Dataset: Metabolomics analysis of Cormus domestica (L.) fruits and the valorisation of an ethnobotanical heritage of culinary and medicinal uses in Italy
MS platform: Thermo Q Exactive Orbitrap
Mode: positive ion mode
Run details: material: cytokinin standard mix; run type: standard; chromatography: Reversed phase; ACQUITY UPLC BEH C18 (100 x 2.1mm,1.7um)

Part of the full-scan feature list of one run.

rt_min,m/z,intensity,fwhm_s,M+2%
9.77,327.2139,4.1e5,2,-
9.77,128.0704,4.0e5,631,-
9.77,191.1428,3.6e5,3,-
9.77,89.0596,3.1e5,16,-
9.78,247.2266,1.7e6,2,-
9.78,107.0702,1.1e6,3,-
9.78,264.2531,9.2e5,2,-
9.78,206.1663,6.8e5,3,-
9.78,221.1536,3.0e5,6,-
9.78,228.1482,2.9e5,3,-
9.78,236.1130,2.8e5,6,-
9.78,224.0560,8.8e5,2,-
9.78,243.1354,4.6e5,3,-
9.79,371.2401,8.4e5,3,-
9.79,165.0911,3.9e5,4,-
9.79,245.0505,3.5e5,76,-
9.79,350.2381,3.2e5,6,-
9.79,335.2191,2.9e5,20,-
9.80,88.9524,2.8e5,62,-
9.80,332.2792,1.2e6,2,-
9.80,115.0385,2.7e5,2,-
9.81,325.1773,1.6e6,2,-
9.81,316.2481,1.3e6,2,-
9.81,330.3364,9.2e5,3,-
9.81,377.1908,7.7e5,2,-
9.81,371.1737,5.5e5,2,-
9.81,294.2119,3.7e5,3,-
9.81,322.2714,2.9e5,3,-
9.81,391.1067,7.2e5,2,-
9.81,415.2662,7.2e5,2,-
9.81,369.1250,3.8e5,2,-
9.81,174.1309,2.7e5,33,-
9.82,149.0230,2.5e6,2,-
9.82,305.2086,6.2e5,15,-
9.82,298.3467,5.4e5,2,-
9.82,225.1821,5.4e5,2,-
9.82,291.2528,3.6e5,3,-
9.82,308.2793,3.6e5,2,-
9.82,339.1929,3.3e5,2,-
9.82,300.2896,2.8e5,2,-
9.82,265.2141,2.7e5,4,-
9.82,393.2608,1.1e6,4,-
9.82,274.2091,8.1e5,3,-
9.82,143.0701,8.0e5,3,-
9.82,311.1617,7.2e5,3,-
9.82,161.0806,6.5e5,3,-
9.82,423.2500,3.0e5,2,-
9.83,99.0803,2.8e5,25,-
9.83,459.2925,2.8e5,2,-
9.84,315.1565,2.5e6,3,-
9.84,175.0962,4.9e5,3,-
9.84,341.2661,3.0e5,3,-
9.84,321.2035,2.8e5,13,-
9.84,352.3056,5.5e5,2,-
9.84,335.2789,4.3e5,2,-
9.86,149.0230,2.3e6,4,-
9.86,396.3316,5.5e5,2,-
9.86,149.0182,4.7e5,10,-
9.86,270.3154,3.8e5,3,-
9.86,113.0959,1.0e6,12,-
9.86,297.2037,1.0e6,2,-
9.86,427.3027,7.3e5,5,-
9.86,347.2190,5.2e5,6,-
9.86,153.0904,3.4e5,17,-
9.86,395.2404,2.9e5,13,-
9.87,269.2085,2.4e6,3,-
9.87,286.3102,4.5e5,3,-
9.87,247.2265,3.8e5,2,-
9.87,440.3578,4.9e5,3,-
9.88,445.3131,1.4e6,2,-
9.88,226.1587,1.2e6,3,-
9.88,395.2764,1.1e6,3,-
9.88,93.0545,1.0e6,322,-
9.88,317.2084,9.6e5,4,-
9.88,149.0060,5.4e5,7,-
9.88,266.2477,4.3e5,2,-
9.88,489.3393,7.3e5,2,-
9.88,116.9814,4.2e5,7,-
9.88,484.3840,4.0e5,2,-
9.88,294.2120,3.2e5,2,-
9.89,441.1881,1.3e6,2,-
9.89,323.1979,1.3e6,2,-
9.89,301.2159,7.0e5,2,-
9.89,329.1591,5.0e5,2,-
9.89,462.3056,3.9e5,2,-
9.89,448.2899,3.2e5,2,-
9.89,493.2014,2.7e5,2,-
9.89,528.4101,2.7e5,2,-
9.89,533.3656,4.2e5,2,-
9.89,355.3681,2.8e5,2,-
9.90,379.1135,4.3e5,3,-
9.90,369.1614,3.2e5,3,-
9.90,577.3912,2.8e5,1,-
9.90,361.2346,6.8e5,3,-
9.90,271.1691,5.0e5,3,-
9.90,115.0388,2.9e5,13,-
9.91,293.1510,8.5e5,2,-
9.91,165.9876,3.2e5,27,-
9.92,351.1928,9.6e5,2,-
9.92,357.2609,8.5e5,3,-
9.92,329.2105,5.8e5,3,-
9.92,345.2033,3.2e5,4,-
9.92,371.3265,2.5e6,2,-
9.92,149.0230,2.1e6,4,-
9.92,291.1929,2.0e6,3,-
9.92,357.3472,4.1e5,3,-
9.92,391.1066,3.7e5,2,-
9.93,405.2608,6.2e5,2,-
9.93,141.9584,1.8e6,4,-
9.93,313.2734,5.5e5,3,-
9.94,317.1850,7.4e5,2,-
9.94,445.3132,4.4e5,2,-
9.94,100.9582,4.3e5,187,-
9.94,295.2027,3.8e5,2,-
9.94,449.2870,5.3e5,2,-
9.94,319.1463,3.9e5,2,-
9.94,400.3417,3.7e5,2,-
9.94,489.3394,3.6e5,2,-
9.95,372.3469,6.3e5,3,-
9.96,493.3130,3.9e5,2,-
9.96,206.0446,3.1e5,5,-
9.96,149.0181,4.2e5,4,-
9.97,315.2293,1.6e6,3,-
9.97,341.2296,5.3e5,3,-
9.97,293.2461,5.0e5,5,-
9.97,385.2559,4.5e5,2,-
9.98,293.2085,1.9e6,3,-
9.98,297.2037,6.9e5,3,-
9.98,353.2085,4.0e5,2,-
9.98,267.2299,3.2e5,13,-
9.99,267.1928,5.2e5,5,-
9.99,271.2265,4.4e5,3,-
10.00,149.0230,1.8e6,3,-
10.00,145.0494,1.1e6,7,-
10.00,591.2711,1.1e6,4,-
10.00,274.1588,4.1e5,2,-
10.01,320.2558,1.1e6,3,-
10.01,149.0184,5.2e5,4,-
10.01,317.1847,4.7e5,2,-
10.01,428.3731,3.6e5,2,-
10.01,351.2503,9.7e5,19,-
10.01,227.2003,4.0e5,4,-
10.01,303.1928,3.4e5,4,-
10.02,373.1619,1.5e6,4,-
10.02,249.1823,1.5e6,3,-
10.02,279.1929,9.1e5,3,-
10.02,351.1798,4.0e5,4,-
10.02,725.3653,2.8e5,2,-
10.03,319.2242,1.7e6,3,-
10.03,566.1193,2.7e5,3,-
10.03,283.2242,2.3e6,4,-
10.04,261.2422,3.0e5,3,-
10.05,149.0230,1.8e6,9,-
10.05,250.2139,6.0e5,3,-
10.05,371.2765,3.3e5,6,-
10.05,214.2163,3.1e5,2,-
10.05,228.2320,1.1e6,2,-
10.06,415.3025,3.5e5,5,-
10.06,141.9584,1.7e6,20,-
10.06,411.2715,5.6e5,4,-
10.06,329.1721,3.7e5,10,-
10.07,295.2243,7.0e5,3,-
10.08,307.2242,2.4e6,3,-
10.08,285.2423,7.2e5,5,-
10.08,305.2449,6.9e5,50,-
10.08,301.2136,6.4e5,3,-
10.08,307.1880,3.5e5,3,-
10.08,409.2558,3.0e5,14,-
10.09,145.0494,1.1e6,4,-
10.09,311.2190,7.0e5,3,-
10.09,367.2816,5.9e5,2,-
10.10,269.2085,1.2e6,3,-
10.10,522.4363,3.7e5,2,-
10.10,320.2276,2.9e5,2,-
10.10,527.3916,3.9e5,3,-
10.11,333.2761,5.8e5,3,-
10.11,159.0157,3.1e5,62,-
10.12,293.2086,1.5e6,3,-
10.12,239.1978,4.2e5,2,-
10.13,321.2398,1.9e6,6,-
10.13,395.2765,1.0e6,3,-
10.13,313.2735,6.1e5,5,-
10.13,116.9910,4.4e5,2,-
10.13,271.2265,4.1e5,3,-
10.13,299.2580,3.8e5,3,-
10.13,303.2294,2.9e5,20,-
10.14,358.3677,6.8e5,3,-
10.14,116.9901,4.1e5,11,-
10.14,141.0906,2.8e5,4,-
10.14,107.0371,2.7e5,46,-
10.15,274.1588,2.9e5,2,-
10.16,283.2243,1.5e6,3,-
10.17,485.1122,1.2e6,3,23
10.17,365.1932,9.1e5,2,-
10.17,298.3467,6.1e5,3,-
10.17,309.2409,1.2e6,7,-
10.17,327.2505,8.1e5,3,-
10.17,313.2136,6.1e5,3,-
10.18,314.3415,2.8e5,2,-
10.19,149.0230,1.9e6,3,-
10.19,379.2451,8.4e5,4,-
10.19,235.2054,8.1e5,4,-
10.19,371.2766,7.2e5,2,-
10.19,333.1706,4.8e5,3,-
10.19,283.2631,2.0e6,3,-
10.19,355.1523,1.3e6,3,-
10.19,427.2453,7.8e5,2,-
10.19,345.2379,5.9e5,3,-
10.19,415.3026,5.4e5,2,-
10.19,284.3310,4.2e5,3,-
10.19,281.2461,3.9e5,27,-
10.19,339.2506,2.9e5,20,-
10.20,407.2767,3.6e5,7,-
10.20,152.0083,2.8e5,139,-
10.20,145.0494,9.9e5,28,-
10.20,135.0803,5.9e5,2,-
10.20,363.2505,5.1e5,8,-
10.20,459.3289,4.4e5,2,-
10.20,119.0854,4.4e5,3,-
10.20,739.3812,4.2e5,2,-
10.21,253.2135,8.2e5,5,-
10.21,285.2786,4.6e5,3,-
10.21,375.2502,4.9e5,4,-
10.21,270.3153,4.0e5,3,-
10.21,425.1090,3.0e5,8,-
10.22,307.2606,1.5e6,3,-
10.23,293.2470,6.2e5,7,-
10.23,429.2611,3.6e5,2,-
10.23,141.0906,2.7e5,7,-
10.23,331.2243,2.2e6,3,-
10.23,430.3888,1.3e6,3,-
10.23,385.3785,6.1e5,3,-
10.23,352.2452,3.0e5,1,-
10.24,315.2529,5.9e5,2,-
10.25,337.2347,1.9e6,3,-
10.25,285.2211,3.8e5,2,-
10.25,399.2713,2.9e5,4,-
10.25,275.2580,2.8e5,3,-
10.25,384.1932,2.1e6,2,-
10.25,307.2030,6.5e5,3,-
10.25,250.0861,5.2e5,2,-
10.25,443.2978,3.3e5,4,-
10.25,116.9904,3.3e5,5,-
10.26,309.2763,5.9e5,4,-
10.26,271.2266,2.7e5,2,-
10.27,293.2086,2.0e6,3,-
10.27,343.2841,9.4e5,3,-
10.27,347.2554,4.9e5,4,-
10.27,315.1916,3.6e5,3,-
10.27,331.2604,2.7e5,2,-
10.27,360.3107,3.3e5,3,-
10.28,371.1623,8.9e5,13,-
10.28,263.1980,7.1e5,2,-
10.28,381.2399,4.0e5,2,-
10.28,259.2056,5.2e5,2,-
10.28,289.2137,3.2e5,3,-
10.29,363.3101,1.0e6,4,-
10.29,195.1225,6.8e5,4,-
10.29,311.1977,4.9e5,4,-
10.29,427.2458,4.3e5,2,-
10.29,239.1487,3.8e5,4,-
10.29,408.3680,3.6e5,4,-
10.29,433.1537,3.3e5,2,-
10.29,257.1897,1.7e6,4,-
10.29,336.3106,7.2e5,3,-
10.29,151.0963,6.3e5,4,-
10.29,127.1116,2.7e5,2,-
10.29,319.2841,2.7e5,3,-
10.30,380.3368,2.0e6,4,-
10.30,407.3364,6.8e5,3,-
10.30,357.1468,6.2e5,6,-
10.30,495.3888,3.3e5,4,-
10.30,349.1824,3.3e5,24,-
10.30,377.7677,3.3e5,4,-
10.30,165.9875,3.2e5,3,-
10.30,265.1792,2.8e5,19,-
10.30,649.4493,1.3e6,5,-
10.30,451.3624,6.0e5,4,-
10.30,424.2718,4.0e5,5,-
10.30,421.7940,2.7e5,3,-
10.30,135.9997,2.7e5,30,-
10.31,605.4230,2.1e6,5,-
10.31,693.4756,7.4e5,5,-
10.31,380.2455,7.2e5,5,-
10.31,402.2585,5.8e5,5,-
10.31,358.2325,4.2e5,4,-
10.31,242.2475,2.8e5,2,-
10.32,352.2454,3.5e5,1,-
10.32,304.9333,2.7e5,8,-
10.32,323.2191,1.2e6,5,-
10.32,399.7809,3.8e5,4,-
10.32,737.5017,3.4e5,4,-
10.33,149.0231,1.4e6,6,-
10.33,600.4676,1.2e6,5,-
10.33,644.4938,8.2e5,5,-
10.33,380.7472,3.1e5,4,-
10.33,556.4416,1.8e6,5,-
10.33,377.1966,5.9e5,3,-
10.33,367.2453,5.4e5,4,-
10.33,688.5201,5.3e5,5,-
10.33,732.5463,2.7e5,4,-
10.34,399.1785,1.0e6,4,-
10.34,694.4787,3.2e5,4,-
10.35,289.2525,3.7e5,2,-
10.35,362.3263,3.2e5,2,-
10.36,329.2448,1.8e6,2,-
10.36,179.0703,1.1e6,3,-
10.36,277.2137,9.7e5,2,-
10.36,161.0595,7.2e5,2,-
10.36,149.0182,4.5e5,2,-
10.36,262.9160,2.8e5,7,-
10.36,325.2348,2.1e6,2,-
10.36,349.2137,8.1e5,7,-
10.36,291.1952,6.3e5,3,-
10.36,165.9876,2.9e5,4,-
10.37,356.3156,3.0e5,6,-
10.37,427.2455,4.7e5,2,-
10.37,433.1538,3.5e5,4,-
10.37,375.2501,2.9e5,2,-
10.38,315.1846,3.5e5,1,-
10.38,383.2555,3.3e5,4,-
10.38,425.2869,1.8e6,2,-
10.38,141.9584,1.4e6,8,-
10.38,399.3578,8.9e5,2,-
10.38,345.2996,4.1e5,3,-
10.38,327.2892,3.4e5,4,-
10.39,421.3398,1.3e6,2,-
10.39,371.2189,1.2e6,2,-
10.39,340.3936,3.1e5,2,-
10.40,177.9774,3.0e5,10,-
10.40,165.9869,2.7e5,3,-
10.40,409.2922,3.4e5,4,-
10.41,275.2579,2.1e6,2,-
10.41,292.2844,5.6e5,2,-
10.41,313.2137,4.5e5,2,-
10.41,320.3157,3.4e5,1,-
10.41,168.9473,2.9e5,110,-
10.41,295.2629,1.5e6,7,-
10.41,439.2663,9.2e5,2,-
10.41,351.2294,7.9e5,3,-
10.41,332.2792,4.3e5,1,-
10.41,263.2367,4.1e5,5,-
10.41,397.2262,2.7e5,1,-
10.42,443.2046,7.7e5,3,-
10.42,319.2841,7.6e5,2,-
10.42,336.3106,6.1e5,2,-
10.42,380.3368,5.2e5,3,-
10.42,271.2054,4.9e5,4,-
10.42,421.2224,4.5e5,4,-
10.42,293.1874,4.0e5,4,-
10.42,165.9876,3.2e5,10,-
10.42,225.1456,2.7e5,3,-
10.42,363.3100,4.4e5,2,-
10.43,149.0060,6.1e5,9,-
10.43,429.2618,3.9e5,2,-
10.43,345.2997,2.7e5,2,-
10.44,361.2346,2.4e6,3,-
10.44,307.2252,1.2e6,7,-
10.44,149.0230,1.8e6,2,-
10.45,267.2292,1.3e6,8,-
10.45,335.2215,1.1e6,3,-
10.45,309.2400,8.9e5,3,-
10.45,399.2114,3.9e5,2,-
10.45,547.2154,2.8e5,4,-
10.45,353.2086,5.8e5,2,-
10.45,360.3105,3.6e5,4,-
10.45,379.2815,3.3e5,7,-
10.45,133.0023,2.8e5,7,-
10.45,203.1275,2.8e5,2,-
10.45,198.1275,2.7e5,13,-
10.46,149.0185,5.2e5,11,-
10.46,169.0830,2.7e5,7,-
10.46,149.0230,1.4e6,4,-
10.46,447.3557,5.2e5,2,-
10.47,487.2308,4.8e5,3,-
10.47,465.2490,3.1e5,2,-
10.47,302.2453,1.5e6,2,-
10.47,280.2633,6.7e5,2,-
10.48,559.1310,9.2e5,3,-
10.48,107.0701,7.3e5,4,-
10.48,554.1755,3.5e5,2,-
10.48,289.2735,3.1e5,4,-
10.48,295.1516,2.7e5,11,-
10.49,149.0061,6.5e5,20,-
10.49,431.2793,6.3e5,6,-
10.49,327.2293,5.9e5,3,-
10.49,371.1011,3.0e5,2,-
10.49,292.2609,8.2e5,2,-
10.49,270.2789,6.6e5,2,-
10.49,406.7887,5.2e5,5,-
10.49,89.0595,3.2e5,6,-
10.50,663.4649,2.1e6,5,-
10.50,151.0963,1.5e6,3,-
10.50,141.9584,1.2e6,3,-
10.50,387.2532,1.2e6,5,-
10.50,409.2664,1.2e6,5,-
10.50,195.1225,1.0e6,3,-
10.50,422.3838,7.7e5,4,-
10.50,365.2400,6.9e5,5,-
10.50,378.3574,5.1e5,3,-
